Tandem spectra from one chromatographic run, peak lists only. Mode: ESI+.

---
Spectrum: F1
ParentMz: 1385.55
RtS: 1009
ions:
  704.62: 999
  703.61: 995
  643.67: 105
  705.81: 68
  644.69: 51

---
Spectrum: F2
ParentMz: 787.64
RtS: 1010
ions:
  743.58: 999
  569.53: 264
  683.65: 143
  509.57: 66
  727.57: 50

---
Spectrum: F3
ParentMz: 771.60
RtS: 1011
ions:
  703.61: 999
  727.66: 695
  667.63: 399
  711.51: 270
  753.70: 69
  653.52: 48
  607.74: 46
  535.56: 44
  685.62: 44

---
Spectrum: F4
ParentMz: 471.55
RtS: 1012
ions:
  453.56: 999
  435.50: 359
  383.42: 146
  399.39: 143
  288.94: 132
  253.28: 105
  375.50: 93
  353.41: 92
  413.49: 88
  417.42: 85
  411.56: 82
  397.54: 81
  363.32: 75
  187.33: 75
  381.48: 71
  209.32: 67
  271.38: 63
  345.42: 61
  173.15: 59
  201.18: 58
  321.40: 49
  337.49: 49
  229.22: 48
  243.12: 46
  196.57: 45
  339.37: 44
  365.57: 42
  281.14: 42

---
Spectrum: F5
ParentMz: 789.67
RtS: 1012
ions:
  771.61: 999
  745.70: 988
  727.66: 416
  744.59: 195
  667.63: 190
  685.74: 136
  571.71: 88
  711.66: 71
  553.66: 67
  729.75: 62
  535.60: 55
  570.64: 51
  703.76: 50

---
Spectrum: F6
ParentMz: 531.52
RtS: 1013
ions:
  471.39: 999
  453.44: 921
  513.51: 885
  435.51: 395
  417.42: 376
  381.40: 206
  399.55: 193
  315.91: 188
  495.35: 175
  329.39: 116
  452.70: 114
  289.40: 96
  313.05: 95
  487.58: 86
  363.49: 85
  337.35: 73
  278.86: 69
  516.75: 67
  283.20: 59
  227.19: 54
  286.06: 53
  449.27: 53
  251.18: 52
  335.45: 51
  253.40: 49
  371.55: 47
  441.61: 46
  414.71: 43
  368.91: 42
  514.58: 40
  269.45: 40

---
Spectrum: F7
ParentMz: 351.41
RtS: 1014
ions:
  333.37: 999
  281.12: 518
  235.20: 350
  315.32: 85
  253.23: 79

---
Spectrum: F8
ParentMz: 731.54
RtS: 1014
ions:
  671.58: 999
  453.45: 552
  435.43: 341
  713.47: 303
  687.73: 271
  653.45: 261
  417.50: 141
  399.48: 123
  513.58: 118
  627.61: 115
  670.95: 97
  669.68: 80
  617.48: 51
  495.64: 50
  381.34: 45
  686.68: 40

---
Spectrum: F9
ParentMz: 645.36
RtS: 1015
ions:
  585.63: 999
  435.54: 725
  495.40: 321
  417.43: 315
  531.43: 291
  601.69: 290
  425.38: 287
  586.73: 236
  627.54: 192
  567.57: 163
  453.60: 156
  513.55: 102
  399.53: 84
  477.59: 69
  361.30: 52
  520.60: 48
  379.46: 41
  521.47: 40

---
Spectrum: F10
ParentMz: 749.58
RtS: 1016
ions:
  671.61: 999
  731.62: 928
  689.61: 888
  653.59: 462
  453.43: 462
  435.48: 452
  417.50: 264
  670.95: 237
  730.79: 223
  705.69: 214
  688.92: 202
  617.64: 143
  399.41: 117
  704.45: 79
  381.41: 78
  489.47: 78
  367.26: 69
  713.66: 67
  513.62: 66
  434.64: 62
  253.23: 60
  495.55: 56
  687.75: 52
  652.93: 48
  363.42: 48
  311.22: 46

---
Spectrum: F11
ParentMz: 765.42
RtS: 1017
ions:
  679.57: 999
  705.60: 401
  721.55: 368
  743.63: 330
  747.53: 277
  719.62: 255
  529.53: 235
  451.51: 219
  643.49: 180
  639.57: 167
  511.45: 149
  703.76: 126
  687.68: 118
  720.89: 114
  661.59: 101
  397.34: 93
  742.38: 85
  704.95: 81
  647.64: 65
  379.33: 52
  433.59: 50
  615.40: 48
  657.75: 45
  706.80: 45
  331.86: 45
  744.48: 42
  701.66: 42
  603.38: 40
  685.34: 40

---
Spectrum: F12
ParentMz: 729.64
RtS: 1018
ions:
  669.56: 999
  685.69: 478
  451.44: 289
  651.58: 263
  433.48: 253
  711.56: 242
  511.59: 197
  625.63: 193
  415.52: 83
  493.46: 77
  397.53: 70
  607.56: 67
  667.67: 66
  615.48: 56

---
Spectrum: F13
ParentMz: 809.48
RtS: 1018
ions:
  723.53: 999
  641.57: 761
  683.65: 670
  583.60: 161
  625.61: 142
  591.51: 102
  765.40: 72
  665.44: 59
  633.45: 43

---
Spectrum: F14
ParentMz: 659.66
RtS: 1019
ions:
  641.52: 999
  601.58: 242
  581.52: 189
  659.60: 145
  642.58: 127
  527.55: 100
  509.50: 81
  543.54: 79
  583.52: 77
  623.56: 72
  615.65: 58
  599.66: 41

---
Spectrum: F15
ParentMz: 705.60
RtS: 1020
ions:
  645.63: 999
  687.61: 450
  644.78: 217
  469.51: 187
  415.40: 175
  451.54: 165
  433.45: 116
  661.49: 109
  643.65: 89
  627.73: 68
  633.48: 52
  487.57: 42
  669.73: 41
  615.52: 41

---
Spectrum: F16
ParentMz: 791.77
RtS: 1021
ions:
  747.58: 999
  773.66: 573
  729.62: 292
  687.66: 99
  731.68: 74
  705.69: 73
  669.69: 63
  673.64: 45

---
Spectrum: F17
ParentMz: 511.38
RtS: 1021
ions:
  451.46: 999
  433.45: 452
  493.53: 330
  415.37: 116
  397.45: 92
  379.45: 68
  361.44: 40

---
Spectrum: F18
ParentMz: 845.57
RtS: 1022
ions:
  785.59: 999
  649.54: 445
  709.56: 189
  347.25: 180
  683.56: 85
  786.71: 51
  365.17: 50

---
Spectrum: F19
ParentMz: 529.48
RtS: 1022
ions:
  511.39: 999
  451.39: 792
  469.45: 491
  397.40: 274
  433.56: 273
  415.49: 126
  493.44: 113
  379.37: 106
  487.72: 51

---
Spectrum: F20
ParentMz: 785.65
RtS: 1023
ions:
  741.63: 999
  549.50: 876
  489.59: 334
  681.66: 128
  567.61: 95
  725.58: 93

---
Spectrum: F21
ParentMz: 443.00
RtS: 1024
ions:
  368.73: 999
  424.37: 488
  369.94: 419
  425.46: 253
  388.04: 219
  257.00: 186
  340.47: 173
  434.04: 167
  239.07: 153
  384.93: 141
  355.33: 131
  263.15: 126
  387.02: 125
  382.83: 120
  280.11: 111
  398.32: 103
  300.29: 93
  325.15: 70
  169.13: 67
  406.67: 59
  217.34: 48
  190.11: 46
  404.42: 46
  149.05: 46
  374.80: 46
  353.14: 45
  228.13: 44
  345.17: 43

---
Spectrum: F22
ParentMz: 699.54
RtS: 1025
ions:
  639.58: 999
  684.54: 527
  669.55: 245
  681.67: 131
  624.45: 48
  621.59: 47

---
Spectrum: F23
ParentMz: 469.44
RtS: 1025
ions:
  451.47: 999
  433.52: 332
  397.47: 105
  379.43: 82
  423.56: 67
  353.29: 67
  441.56: 63
  381.52: 54
  361.37: 52
  415.56: 49
  255.23: 43

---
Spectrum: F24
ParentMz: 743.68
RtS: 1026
ions:
  699.65: 999
  525.56: 953
  683.56: 275
  639.65: 129
  725.64: 113
  507.42: 53
  657.61: 41

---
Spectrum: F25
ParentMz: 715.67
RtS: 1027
ions:
  655.52: 999
  697.54: 398
  700.52: 370
  637.60: 143
  656.60: 133
  685.57: 120
  682.56: 118
  625.48: 58
  701.56: 56
  698.56: 47

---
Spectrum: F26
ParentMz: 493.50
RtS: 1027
ions:
  433.36: 999
  415.50: 375
  475.36: 300
  379.50: 123
  335.26: 70
  361.41: 65
  343.18: 62
  307.41: 54
  265.16: 54
  333.35: 47
  319.30: 45
  373.33: 45
  435.43: 44
  253.19: 43
  225.20: 40

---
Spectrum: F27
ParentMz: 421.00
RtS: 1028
ions:
  390.94: 999
  295.42: 260
  403.68: 241
  402.55: 237
  319.75: 224
  363.39: 209
  293.36: 199
  307.13: 181
  375.45: 159
  349.31: 154
  239.24: 152
  313.91: 143
  323.54: 131
  265.57: 114
  399.02: 114
  308.09: 109
  377.50: 108
  374.29: 107
  391.72: 104
  173.04: 99
  177.26: 96
  385.64: 89
  291.37: 86
  183.11: 86
  360.68: 78
  405.41: 75
  251.42: 72
  342.35: 69
  393.07: 66
  311.65: 60
  388.19: 57
  359.33: 55
  221.28: 51
  147.18: 51
  365.38: 51
  227.21: 51

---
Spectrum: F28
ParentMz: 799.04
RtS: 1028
ions:
  787.63: 999
  743.59: 486
  683.49: 306
  788.65: 231
  776.75: 157
  744.64: 125
  641.62: 99
  684.63: 84
  569.56: 84
  625.65: 83
  755.56: 53
  591.56: 47
  765.45: 46
  705.62: 44
  789.55: 41

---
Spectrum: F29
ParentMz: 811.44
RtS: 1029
ions:
  685.62: 999
  725.45: 558
  643.59: 344
  684.59: 276
  767.49: 242
  627.63: 208
  788.88: 106
  626.64: 100
  635.54: 90
  667.64: 86
  585.51: 83
  683.52: 70
  758.82: 70
  707.54: 70
  634.53: 69
  625.57: 58
  642.59: 54
  593.60: 51
  759.82: 49
  722.82: 47
  666.81: 44
  789.62: 40
  723.61: 40

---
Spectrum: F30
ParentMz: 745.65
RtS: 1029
ions:
  701.58: 999
  685.62: 228
  527.64: 153
  727.56: 131
  641.56: 82
  509.52: 66
  526.52: 41

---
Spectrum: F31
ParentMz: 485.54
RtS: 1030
ions:
  467.38: 999
  449.44: 409
  413.47: 224
  395.41: 204
  431.47: 141
  377.46: 92
  439.86: 44
  409.32: 40

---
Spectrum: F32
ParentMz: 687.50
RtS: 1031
ions:
  433.54: 999
  669.58: 959
  451.50: 919
  643.66: 839
  469.65: 564
  627.65: 250
  363.42: 250
  415.43: 211
  381.29: 210
  397.35: 185
  379.32: 178
  361.40: 155
  469.00: 155
  629.65: 153
  659.44: 140
  435.60: 133
  335.50: 117
  641.63: 107
  625.53: 107
  251.30: 103
  651.67: 93
  597.65: 88
  311.29: 85
  237.27: 85
  405.50: 83
  395.41: 79
  423.41: 77
  615.47: 73
  343.45: 69
  337.53: 68
  317.51: 68
  507.43: 67
  209.24: 67
  345.35: 66
  525.59: 64
  365.26: 64

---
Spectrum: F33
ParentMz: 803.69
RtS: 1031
ions:
  759.64: 999
  785.56: 452
  585.55: 299
  741.66: 185
  699.54: 158
  567.53: 120
  743.62: 108
  717.58: 54
  787.58: 52

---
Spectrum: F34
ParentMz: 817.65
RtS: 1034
ions:
  365.30: 999
  475.47: 429
  817.74: 378
  655.63: 363
  305.15: 308
  747.56: 178
  773.70: 164
  535.58: 151
  731.61: 134
  799.45: 118
  787.65: 104
  493.52: 101
  565.53: 100
  789.77: 97
  713.51: 91
  656.76: 75
  476.59: 74
  757.69: 67
  275.12: 64
  759.63: 44

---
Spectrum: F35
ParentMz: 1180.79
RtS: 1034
ions:
  787.62: 999
  788.61: 844
  805.79: 654
  798.60: 490
  806.67: 436
  809.20: 379
  743.64: 377
  789.59: 360
  797.88: 207
  807.58: 186
  790.57: 183
  744.76: 166
  1158.49: 165
  796.81: 139
  809.85: 122
  776.70: 92
  683.64: 86
  787.01: 76
  569.47: 72
  583.67: 69
  1136.18: 63
  1151.30: 62
  804.58: 60
  803.57: 55
  1148.83: 54
  1180.96: 49
  701.68: 47
  570.54: 47
  684.74: 41

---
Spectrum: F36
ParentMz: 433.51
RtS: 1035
ions:
  415.51: 999
  335.33: 430
  363.45: 299
  345.40: 293
  377.50: 241
  331.19: 202
  307.37: 187
  275.13: 178
  405.39: 157
  251.30: 153
  391.36: 141
  288.99: 138
  277.35: 125
  309.48: 120
  213.10: 117
  185.10: 111
  317.34: 105
  319.39: 102
  361.54: 102
  301.34: 99
  291.37: 96
  333.43: 95
  359.47: 93
  199.18: 91
  387.53: 89
  293.19: 88
  375.59: 88
  397.53: 88
  373.54: 80
  265.11: 76
  343.31: 76
  329.41: 76
  347.58: 75
  183.00: 74
  349.45: 73
  211.27: 71

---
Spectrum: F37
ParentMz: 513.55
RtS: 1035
ions:
  435.43: 999
  453.54: 747
  495.59: 561
  379.58: 230
  452.31: 184
  380.51: 154
  399.41: 118
  363.44: 110
  351.34: 110
  327.38: 108
  477.69: 104
  352.44: 104
  311.27: 103
  433.41: 95
  353.43: 92
  295.41: 90
  268.22: 86
  364.67: 82
  274.27: 81
  355.15: 80
  277.36: 80
  451.40: 78
  393.40: 78
  381.59: 77
  445.78: 77
  377.37: 72
  264.18: 72
  376.24: 71
  273.25: 69
  323.07: 68
  469.51: 65
  241.11: 63
  246.08: 63
  335.35: 61
  203.14: 58
  317.12: 58

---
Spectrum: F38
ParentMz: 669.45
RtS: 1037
ions:
  625.52: 999
  433.39: 431
  451.48: 255
  415.55: 87
  651.52: 82

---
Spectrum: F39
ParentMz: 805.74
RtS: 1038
ions:
  787.56: 999
  761.57: 905
  743.62: 585
  725.67: 100
  701.58: 95
  769.61: 88
  745.61: 72
  587.60: 63
  569.54: 60

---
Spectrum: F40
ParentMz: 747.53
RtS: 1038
ions:
  687.55: 999
  702.53: 544
  703.65: 495
  451.42: 454
  511.49: 431
  433.59: 431
  729.61: 398
  686.76: 290
  669.63: 265
  529.52: 182
  493.57: 180
  415.45: 165
  728.82: 161
  469.48: 148
  711.61: 139
  643.61: 101
  668.95: 100
  685.87: 98
  651.47: 75
  510.65: 71
  379.30: 71
  377.40: 70
  397.41: 68
  642.57: 62
  528.88: 61
  625.57: 44
  615.67: 42
  492.81: 41
  553.67: 40

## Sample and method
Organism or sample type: Actaea racemosa
Instrument: LTQ XL
Preparation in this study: Plant material and supplements extracted; some extracts fractionated by water-methanol steps; analysed by LC-MS/MS on an LTQ XL.
Material: seed extract
Dataset: Analysis of botanicals and botanical supplements by LC-MS/MS-based molecular networking: approaches for annotating plant metabolites and authentication
